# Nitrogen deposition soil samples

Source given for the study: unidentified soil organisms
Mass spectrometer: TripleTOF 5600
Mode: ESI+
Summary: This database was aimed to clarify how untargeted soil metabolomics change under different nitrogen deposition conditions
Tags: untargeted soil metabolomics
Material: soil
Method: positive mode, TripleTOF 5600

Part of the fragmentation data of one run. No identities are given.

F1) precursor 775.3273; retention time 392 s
{775.327;100%  673.275;9%  673.249;7%  499.183;5%  339.131;13%  291.104;3%  167.070;9%  153.066;4%  153.052;4%}

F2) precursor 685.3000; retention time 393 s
{667.413;24%  583.235;87%  583.204;11%  499.164;3%  495.192;9%  481.165;100%  481.128;9%  466.154;18%  466.134;11%  451.134;3%  451.071;3%  449.147;14%  449.124;15%  434.111;8%  390.214;3%  357.101;7%  354.245;2%  345.125;7%  345.102;11%  342.012;2%  278.245;9%  221.080;2%  207.029;8%  80.050;6%}

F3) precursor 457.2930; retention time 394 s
{457.293;100%  439.273;11%  411.148;11%  368.094;20%  355.131;30%  341.219;10%  323.120;19%  241.116;32%  201.157;15%  177.094;28%  175.151;14%  171.116;14%  147.079;44%  135.116;30%  121.100;23%  109.106;5%  107.084;16%  67.054;9%}

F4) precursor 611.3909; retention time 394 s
{511.192;4%  498.308;14%  498.284;4%  467.309;3%  356.066;16%  355.066;15%  333.200;6%  318.243;6%  316.226;100%  302.309;5%  281.251;3%  213.167;7%  107.049;3%}

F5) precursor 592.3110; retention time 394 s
{473.229;16%  473.215;21%  455.201;31%  441.176;15%  423.187;54%  384.158;14%  353.160;4%  353.130;49%  321.113;17%  317.142;19%  316.219;4%  311.147;8%  293.143;57%  209.083;100%  199.074;45%  181.086;24%  179.072;58%  177.056;24%  171.135;6%  167.075;9%  163.076;70%  161.062;48%  131.048;83%  115.060;10%  103.057;13%  85.074;9%  85.064;7%  57.076;5%}

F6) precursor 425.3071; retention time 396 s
{407.293;4%  323.126;100%  321.177;2%  308.112;5%  308.094;3%  305.112;10%  293.088;4%  293.067;3%  292.108;3%  291.101;46%  277.086;3%  276.081;6%  263.103;9%  261.099;4%  260.087;8%  259.074;7%  257.154;5%  248.083;9%  247.075;3%  237.158;2%  232.087;5%  231.081;9%  228.144;3%  203.088;10%  201.125;11%  197.135;2%  85.064;3%  57.072;5%}

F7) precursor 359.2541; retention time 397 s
{296.254;61%  169.065;69%  161.095;45%  127.008;100%  95.094;35%  95.085;26%  93.068;17%  79.059;47%  67.057;15%  55.057;39%}

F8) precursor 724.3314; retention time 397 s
{689.495;5%  485.216;4%  443.156;4%  425.198;43%  413.196;14%  393.175;15%  393.151;3%  383.150;15%  351.138;10%  351.119;34%  323.129;62%  323.110;12%  301.145;18%  291.105;100%  263.100;14%  259.099;22%  199.076;45%  179.071;60%  163.077;10%  163.072;2%  161.059;40%  137.063;18%  131.048;2%  85.066;11%}

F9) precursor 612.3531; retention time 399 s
{612.346;81%  571.297;36%  571.272;19%  525.305;50%  357.071;100%  343.151;35%  327.156;20%  325.154;24%  320.254;19%  318.245;36%  317.219;19%  316.234;19%  307.126;19%  283.124;18%  281.260;36%  280.255;45%  263.227;26%  239.142;17%  223.132;55%  193.084;26%  181.088;46%  177.092;29%  163.073;73%  147.080;25%  145.067;36%  135.084;16%  133.063;37%  107.050;14%}

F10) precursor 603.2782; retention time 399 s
{603.271;16%  544.350;8%  501.216;52%  339.120;25%  309.134;18%  293.138;100%  248.076;21%  245.081;21%  225.073;5%  209.079;94%  199.087;9%  199.078;35%  191.075;18%  177.054;31%  161.054;25%  149.058;6%  121.063;7%  85.065;8%}

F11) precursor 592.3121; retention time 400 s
{455.196;2%  423.175;15%  301.146;4%  296.262;15%  295.254;4%  295.242;9%  294.245;17%  294.236;9%  293.139;90%  293.117;4%  280.236;5%  211.058;3%  209.081;100%  193.049;4%  191.085;4%  191.070;22%  181.091;10%  179.080;6%  177.054;17%  170.121;4%  149.058;8%  147.077;5%  133.066;2%  125.093;5%  109.106;2%  107.049;3%  103.052;2%  57.069;2%}

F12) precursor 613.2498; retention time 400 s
{613.248;25%  511.222;4%  335.105;3%  320.260;7%  318.241;30%  316.223;100%  291.111;2%  291.094;4%  287.115;7%  243.127;5%  223.131;6%  203.139;5%  199.075;2%  179.071;3%  163.068;5%  161.059;2%  134.068;3%  133.067;7%  133.032;4%  131.049;13%  107.050;2%  103.054;4%}

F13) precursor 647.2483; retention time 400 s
{629.254;12%  383.110;100%  371.118;9%  355.109;57%  351.081;50%  350.266;26%  350.238;9%  350.230;22%  316.231;4%  295.101;4%  259.063;15%  163.073;3%  161.062;32%  131.055;8%  93.074;7%  89.063;4%}

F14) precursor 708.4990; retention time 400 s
{609.435;30%  415.207;25%  413.187;50%  412.169;100%  397.288;74%  355.233;46%  327.199;89%  318.248;88%  316.225;44%  163.077;16%}

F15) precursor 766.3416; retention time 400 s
{647.247;26%  485.187;35%  485.156;3%  425.213;6%  425.192;12%  383.134;14%  383.110;100%  355.120;37%  351.113;1%  351.087;25%  323.126;25%  235.062;2%  179.074;2%}

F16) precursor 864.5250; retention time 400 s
{766.500;4%  568.269;13%  567.325;2%  567.254;100%  566.325;6%  465.187;13%  383.111;2%  320.257;14%  319.245;2%  303.120;1%  199.088;1%  185.056;3%  163.073;3%  161.060;4%  131.049;5%  103.056;1%}

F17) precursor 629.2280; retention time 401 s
{588.282;19%  583.213;19%  481.168;62%  443.199;11%  334.243;50%  323.120;30%  303.090;36%  280.257;6%  263.020;17%  259.086;12%  179.069;21%  163.076;52%  161.058;60%  147.043;28%  141.029;29%  133.030;3%  131.049;100%  103.054;5%}

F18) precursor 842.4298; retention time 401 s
{796.431;9%  687.324;12%  687.295;8%  585.249;27%  483.163;16%  443.206;11%  425.194;10%  323.128;11%  323.108;4%  322.107;6%  298.270;36%  291.097;7%  281.139;4%  280.266;100%  263.240;33%  245.225;28%  238.226;4%  199.077;9%  179.069;13%  163.074;15%  161.139;5%  161.059;13%  147.048;8%  137.059;3%  131.046;5%  109.100;2%  95.094;2%  85.066;3%}

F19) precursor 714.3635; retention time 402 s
{714.358;100%  679.306;12%  487.190;15%  469.212;7%  457.206;5%  325.143;25%  277.130;2%  269.113;20%  251.104;4%  249.092;3%  225.099;5%  223.133;19%  207.102;6%  201.090;2%  177.088;7%  171.086;4%  163.074;34%  159.078;4%  147.076;1%  145.065;13%  133.067;11%  131.087;4%  121.062;4%  107.049;10%}

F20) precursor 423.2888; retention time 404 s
{387.306;4%  307.164;3%  307.150;10%  255.136;100%  237.141;15%  227.139;37%  209.132;19%  185.126;8%  183.118;35%  179.081;3%  159.117;3%  143.088;5%  133.066;9%  71.088;5%  67.054;2%}

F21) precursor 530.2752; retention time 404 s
{425.212;7%  323.128;100%  291.099;91%  276.075;8%  260.090;3%  259.070;11%  199.070;16%  183.122;9%  163.065;4%  161.061;19%  137.057;35%  133.066;9%}

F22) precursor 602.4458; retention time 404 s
{585.432;92%  362.243;8%  334.240;73%  334.220;39%  318.234;8%  307.169;100%  133.098;5%  133.088;19%  121.062;9%  89.058;8%  71.088;11%}

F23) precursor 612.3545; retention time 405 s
{612.358;23%  595.333;37%  553.282;22%  385.221;18%  357.063;44%  319.239;21%  318.240;100%  317.223;33%  316.219;66%  291.138;12%  281.284;12%  280.258;39%  279.102;12%  263.237;28%  245.232;25%  223.135;58%  193.092;16%  181.091;36%  177.088;14%  163.075;47%  147.080;33%  145.067;26%  135.080;21%  133.064;89%  119.044;10%  117.092;19%  107.050;36%  99.082;11%}

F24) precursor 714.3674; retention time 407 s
{714.366;100%  661.449;10%  417.187;6%  413.172;6%  325.148;18%  263.127;5%  263.100;6%  261.224;2%  251.118;3%  239.107;6%  223.142;7%  223.130;4%  223.104;12%  213.091;4%  189.091;1%  181.090;2%  177.094;5%  175.077;1%  171.078;6%  163.076;30%  161.064;3%  159.081;1%  147.078;5%  145.066;11%  133.066;15%  121.066;7%  107.050;12%  75.047;4%}

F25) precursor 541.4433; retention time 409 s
{505.423;100%  505.396;50%  487.402;33%  337.109;18%  319.235;26%  318.232;35%  246.133;16%  217.192;51%  193.156;21%  113.102;11%  95.090;24%  81.067;4%}

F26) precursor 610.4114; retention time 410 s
{415.041;3%  400.983;7%  355.070;28%  318.236;13%  297.266;16%  296.273;2%  296.257;11%  296.240;4%  281.044;6%  280.263;100%  279.235;4%  279.226;7%  263.257;4%  263.234;24%  245.240;8%  245.221;3%  182.151;4%  179.178;4%  165.168;2%  165.127;3%  151.147;6%  135.119;6%  107.087;3%  97.103;2%  95.085;3%  91.058;3%  81.071;3%  73.049;6%}

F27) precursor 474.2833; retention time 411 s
{457.244;9%  421.310;8%  421.289;17%  320.247;47%  318.214;7%  177.116;5%  162.096;21%  161.134;100%  143.091;19%  135.081;9%  133.105;51%  129.060;23%  119.086;4%  107.087;25%}

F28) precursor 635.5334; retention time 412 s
{618.435;16%  340.252;9%  338.265;100%  338.241;4%  337.261;2%  322.281;7%  321.247;78%  320.257;50%  296.259;4%  294.249;16%  294.231;4%  280.264;59%  279.236;2%  275.238;2%  263.241;2%  263.233;14%  245.230;13%  209.078;7%  177.132;7%  161.132;7%  149.060;3%  121.100;4%  95.081;4%  80.057;2%  80.050;1%}

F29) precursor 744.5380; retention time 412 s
{744.530;20%  727.443;16%  727.401;8%  709.417;5%  709.368;11%  447.271;19%  433.331;24%  415.337;28%  415.304;3%  320.255;10%  320.235;2%  319.241;4%  318.253;4%  295.248;7%  280.263;100%  271.203;2%  263.236;6%  245.224;8%  237.154;3%  175.076;3%  157.057;1%  155.067;1%  147.081;5%  135.082;3%  133.110;2%  119.087;2%  109.100;4%  79.053;4%}

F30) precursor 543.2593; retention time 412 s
{441.187;10%  339.118;29%  307.103;16%  279.121;100%  253.085;5%  215.075;8%  215.067;10%  203.177;4%  179.068;28%  178.061;2%  177.054;6%  161.072;6%  161.059;33%  151.038;37%  149.063;8%  147.043;26%  133.063;7%  131.048;5%  119.049;5%  115.053;7%  107.051;5%  105.067;11%  85.067;1%  57.071;10%}

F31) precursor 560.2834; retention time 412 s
{560.276;6%  525.373;4%  441.186;21%  409.167;7%  339.122;35%  321.110;2%  311.132;6%  307.092;9%  279.122;100%  215.070;48%  195.066;7%  179.070;30%  177.053;15%  172.048;2%  161.059;38%  153.060;2%  151.039;16%  149.053;6%  147.045;5%  147.031;4%  146.084;4%  137.056;3%  129.072;3%  115.054;2%  105.071;5%  85.066;6%  57.074;2%  57.071;3%}

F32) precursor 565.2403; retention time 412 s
{565.246;100%  463.172;16%  361.114;6%  350.292;2%  339.119;5%  307.114;6%  297.263;4%  279.120;17%  201.051;12%  195.065;4%  187.077;4%  179.068;2%  172.050;1%  161.064;5%  161.054;7%  151.045;14%  133.068;2%  57.071;2%}

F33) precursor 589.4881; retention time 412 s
{571.181;10%  321.271;10%  321.258;31%  320.252;100%  319.246;11%  318.239;17%  297.260;2%  296.262;51%  295.252;14%  294.241;64%  291.193;7%  279.237;29%  277.216;44%  241.207;2%  195.144;2%  181.159;4%  170.117;13%  135.090;2%  135.081;5%  107.088;1%  95.087;2%}

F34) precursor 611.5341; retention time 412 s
{355.072;9%  318.238;33%  316.226;78%  311.197;4%  298.273;3%  297.260;7%  296.257;3%  281.266;21%  280.262;100%  279.232;8%  264.240;3%  263.239;18%  246.233;3%  245.224;14%  210.188;5%  193.154;4%  182.151;3%  179.175;3%  177.162;4%  163.153;3%  151.147;4%  137.135;4%  135.117;4%  133.101;4%  123.112;3%  100.115;4%  95.086;5%  81.070;3%}

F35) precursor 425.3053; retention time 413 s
{393.166;23%  323.125;100%  293.084;38%  293.072;15%  291.156;20%  291.100;85%  276.078;44%  263.103;67%  260.082;29%  259.079;24%  248.089;37%  245.100;23%  231.079;9%  229.157;22%  228.155;9%  213.128;4%  203.080;13%  199.076;12%  193.102;8%  178.094;8%  171.114;8%  137.058;17%  130.157;5%  95.087;6%  71.086;2%  57.072;16%}

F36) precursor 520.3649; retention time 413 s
{520.365;46%  467.345;14%  457.330;14%  365.297;17%  321.251;8%  311.240;55%  282.053;34%  281.050;4%  233.153;14%  223.172;100%  211.147;3%  203.144;10%  194.107;3%  161.134;6%  101.060;7%  99.045;7%  95.088;9%  93.067;2%  71.086;2%}

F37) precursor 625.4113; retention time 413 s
{625.409;100%  607.418;15%  581.432;5%  580.395;11%  512.332;6%  512.318;25%  484.326;26%  399.250;12%  399.231;19%  328.362;5%  328.281;7%  326.222;7%  300.169;25%  296.260;91%  295.242;5%  286.153;19%  281.267;5%  280.266;17%  279.236;27%  278.251;7%  272.173;10%  258.167;5%  227.174;24%  199.190;11%  185.158;5%  159.092;12%  95.086;4%  86.097;7%}

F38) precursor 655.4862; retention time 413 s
{318.246;100%  307.273;45%  280.266;87%  279.128;43%  241.107;54%  223.127;26%  171.080;11%  163.074;22%  133.064;15%  131.084;39%  107.047;36%}

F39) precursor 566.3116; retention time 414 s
{350.299;31%  280.264;100%  280.253;14%  280.129;7%  267.101;14%  263.237;27%  245.223;10%  163.088;21%  163.074;21%  145.066;22%  135.081;17%  133.062;33%  131.111;5%  121.065;18%  107.048;4%  91.056;4%  75.046;14%}

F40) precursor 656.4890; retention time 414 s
{361.229;43%  318.240;100%  296.263;58%  280.260;94%  239.183;69%  99.080;11%}

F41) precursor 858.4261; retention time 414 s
{858.418;21%  601.246;35%  597.268;6%  569.261;17%  499.181;38%  433.170;100%  425.127;20%  399.183;10%  309.112;15%  296.252;50%  161.057;6%  137.057;6%  85.066;4%}

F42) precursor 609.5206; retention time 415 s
{355.075;11%  297.281;2%  297.265;3%  297.254;5%  296.259;100%  281.055;2%  280.233;14%  279.230;51%  278.249;4%  261.224;7%  243.208;2%  113.094;3%  109.100;2%  81.070;3%}

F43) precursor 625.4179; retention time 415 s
{625.414;12%  512.307;4%  399.236;6%  318.240;31%  296.258;100%  281.252;2%  279.239;13%  279.229;13%  278.239;6%  227.171;5%  109.101;2%}

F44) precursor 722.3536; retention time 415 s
{585.251;7%  510.357;22%  496.340;13%  441.181;4%  427.202;4%  426.220;16%  397.304;12%  383.262;19%  350.256;15%  339.121;100%  338.232;29%  338.097;22%  336.248;18%  321.112;28%  309.115;7%  307.111;30%  307.091;33%  296.259;10%  267.241;10%  215.072;54%  179.066;5%  163.073;19%  162.060;10%  137.058;24%  131.049;12%  86.096;4%}

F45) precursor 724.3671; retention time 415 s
{443.222;7%  393.171;7%  341.147;77%  341.128;31%  311.126;6%  309.114;100%  291.115;11%  280.277;11%  279.226;22%  217.096;10%  217.082;17%  179.069;13%  131.046;4%}

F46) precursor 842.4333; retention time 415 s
{705.330;32%  705.307;6%  687.350;11%  687.308;66%  603.285;7%  603.250;7%  585.280;10%  585.250;100%  483.185;45%  483.167;15%  461.182;9%  455.203;9%  423.177;3%  359.117;11%  347.119;8%  323.132;13%  321.102;10%  315.108;5%  309.107;10%  307.096;11%  296.101;6%  179.066;4%  177.053;6%  161.068;4%  151.040;3%  147.046;9%  137.058;7%}

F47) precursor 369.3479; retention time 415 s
{337.115;12%  337.098;28%  277.219;6%  239.046;10%  207.075;19%  183.114;5%  151.075;25%  105.070;19%  93.074;10%  79.053;14%  74.098;100%}

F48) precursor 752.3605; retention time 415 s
{471.198;12%  455.256;16%  369.156;9%  369.133;100%  353.129;5%  353.103;5%  337.109;70%  318.240;8%  263.132;6%  207.066;33%  179.072;13%  177.055;5%  151.077;1%}

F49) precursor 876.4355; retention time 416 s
{876.426;100%  841.376;6%  797.485;7%  695.304;2%  336.237;2%  325.153;7%  318.243;10%  311.104;1%  269.117;1%  239.105;5%  223.138;4%  177.056;1%  171.078;2%  163.075;12%  159.079;2%  147.085;1%  145.066;2%  117.095;1%  105.069;1%}

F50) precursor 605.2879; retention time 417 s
{587.412;40%  559.252;39%  489.190;91%  471.184;18%  455.205;26%  453.178;48%  425.333;63%  343.149;61%  327.133;59%  318.244;51%  293.141;14%  279.235;27%  245.110;13%  245.101;74%  243.122;22%  227.096;25%  227.086;49%  209.097;12%  209.080;30%  203.110;6%  137.092;5%  127.041;16%  109.030;32%  101.059;35%  99.080;12%  97.033;4%  83.051;100%  55.057;9%}

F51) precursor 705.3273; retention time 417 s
{585.233;17%  483.180;100%  423.171;22%  410.196;14%  321.105;44%  319.242;12%  318.241;94%  307.097;12%  289.087;30%  280.256;23%  137.063;4%  57.071;3%}
